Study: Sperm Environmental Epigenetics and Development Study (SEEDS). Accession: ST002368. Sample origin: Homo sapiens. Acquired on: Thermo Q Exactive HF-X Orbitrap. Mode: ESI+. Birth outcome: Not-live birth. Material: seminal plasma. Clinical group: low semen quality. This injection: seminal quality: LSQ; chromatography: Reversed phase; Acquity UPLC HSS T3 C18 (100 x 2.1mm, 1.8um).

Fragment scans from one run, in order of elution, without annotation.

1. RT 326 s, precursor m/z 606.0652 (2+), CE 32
110.071/100.0
84.044/58.1
230.114/57.2
84.081/57.0
176.119/44.0
119.082/43.8
129.102/41.3
596.816/38.6
86.097/32.2
602.308/28.8
102.055/27.9
597.310/27.7
345.141/27.2
195.077/26.0
602.510/24.7
245.075/22.2
101.071/22.0
140.072/20.1
474.188/20.0
588.296/19.5
147.078/19.4
136.077/18.9
130.051/18.2
602.100/15.4
185.093/11.8
129.067/11.8
212.104/11.3
213.089/11.0

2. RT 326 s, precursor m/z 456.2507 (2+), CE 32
110.071/100.0
201.123/81.2
456.251/52.7
86.096/45.3
72.081/26.9
84.081/26.1
84.045/23.1
129.103/22.5
120.081/17.9
70.066/17.0
88.039/13.5
136.076/12.8
266.164/11.6
229.122/11.3
248.160/9.9
186.090/9.2
683.376/8.8
156.078/8.7
183.113/8.3
302.790/8.3
768.488/8.0
231.113/8.0
83.060/7.8
569.346/7.3
156.103/7.3
251.150/7.0
436.226/6.4
89.611/6.4

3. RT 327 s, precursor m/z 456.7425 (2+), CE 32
110.072/100.0
201.124/88.7
86.096/52.1
195.088/35.5
72.081/32.8
129.103/25.9
342.158/23.9
456.747/21.5
84.081/19.2
324.144/17.3
229.120/12.1
84.044/11.3
120.081/11.2
266.160/10.9
248.159/10.5
70.065/9.9
141.103/9.8
156.102/9.3
156.076/9.1
87.055/8.2
88.039/8.2
684.369/7.8
683.374/7.7
183.114/7.2
116.071/6.5
202.128/5.9
167.091/5.6
136.074/5.4

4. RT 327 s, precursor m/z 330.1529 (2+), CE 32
84.044/100.0
86.096/97.2
187.145/45.3
116.071/40.8
101.071/36.6
132.103/33.6
197.129/31.0
290.124/27.1
157.061/19.1
113.071/16.3
110.071/16.1
254.075/15.6
272.095/14.5
231.102/14.1
215.141/13.5
338.142/12.8
100.200/11.4

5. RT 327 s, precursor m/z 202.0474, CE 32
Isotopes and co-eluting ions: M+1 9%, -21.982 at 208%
202.047/100.0
202.090/4.5

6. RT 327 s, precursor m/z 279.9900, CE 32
105.034/100.0
85.028/39.6
221.081/6.2
60.081/3.8
162.055/3.8
91.054/3.7
149.023/2.5
224.001/2.5
134.060/2.3
144.101/1.9
205.988/1.7
236.001/1.6
53.039/1.6
192.011/1.5
233.985/1.2
261.980/1.1
182.975/1.0
209.985/1.0

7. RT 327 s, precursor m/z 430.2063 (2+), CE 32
110.071/100.0
86.096/29.2
84.045/27.7
408.219/20.0
199.144/16.7
130.050/14.6
147.077/12.6
129.103/11.5
70.066/10.8
156.077/10.0
84.081/9.8
295.148/9.7
553.779/9.6
452.224/9.4
88.039/8.9
284.137/7.7
393.210/7.1
72.081/7.1
101.071/6.6
201.124/6.4
408.721/5.8
424.573/5.6
520.958/5.5
421.213/5.5
288.152/5.3
364.196/5.2
112.112/5.2
497.263/4.8

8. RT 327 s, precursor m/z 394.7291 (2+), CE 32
72.081/100.0
129.102/63.4
385.724/58.6
327.203/39.0
86.097/35.0
90.055/29.1
84.081/23.7
84.045/23.4
386.226/19.9
583.310/18.3
110.072/15.9
327.701/14.1
240.134/13.9
140.070/13.8
101.071/13.4
189.123/13.0
184.108/12.1
187.107/11.2
212.102/10.5
102.055/10.2
341.211/10.0
282.660/9.7
565.298/8.8
185.090/8.2
55.054/7.5
470.231/6.2
277.669/6.0
83.061/6.0

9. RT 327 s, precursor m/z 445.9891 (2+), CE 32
86.096/100.0
110.071/81.5
72.081/47.9
185.164/42.4
523.597/40.9
129.102/39.3
215.138/35.4
523.926/33.2
84.044/32.8
84.081/32.1
556.962/30.7
204.099/29.3
130.051/19.1
187.072/15.7
147.076/15.5
557.289/14.4
302.793/13.6
101.072/12.0
201.126/10.9
170.047/10.8
243.140/10.8
213.158/10.1
430.877/9.4
102.055/9.3
517.914/9.3
556.604/9.1
186.124/9.0
170.118/8.9

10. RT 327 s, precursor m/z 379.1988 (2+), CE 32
110.071/100.0
84.044/95.7
87.056/37.5
88.039/31.7
84.081/29.7
136.040/25.2
70.029/23.0
129.102/23.0
72.081/18.7
101.071/18.0
297.185/15.7
404.219/15.2
98.025/15.2
374.223/15.1
133.062/14.1
201.126/13.8
139.051/13.5
302.798/13.3
156.078/11.9
314.294/11.9
249.381/11.9
232.144/11.6
369.178/11.4
58.181/11.3
129.067/11.3
332.935/10.7
67.502/10.3
53.370/9.4

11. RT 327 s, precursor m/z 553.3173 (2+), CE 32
553.316/100.0
110.072/55.8
129.102/41.6
86.096/38.5
84.081/26.8
84.044/21.7
792.461/18.4
101.071/15.1
201.123/11.8
136.075/10.3
187.146/9.3
592.599/8.6
186.089/8.0
173.129/7.7
460.777/7.7
169.062/7.5
592.935/7.4
183.113/7.2
620.600/7.2
920.542/6.7
544.805/6.6
147.077/6.6
237.128/6.6
129.066/6.2
130.050/5.8
544.313/5.6
128.108/5.6
793.460/4.8

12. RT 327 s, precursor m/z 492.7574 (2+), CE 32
372.243/100.0
110.071/80.6
86.096/60.1
72.081/59.5
84.045/45.1
474.275/35.6
84.081/31.0
129.102/30.0
289.205/27.6
70.065/26.6
228.142/19.8
371.243/19.3
101.071/19.0
288.202/16.5
185.164/15.9
102.055/15.3
227.139/14.1
156.077/11.9
147.077/11.7
244.138/10.9
203.103/10.5
201.123/10.5
556.624/10.4
112.087/9.7
231.097/9.4
558.774/9.1
559.037/9.0
243.133/8.8
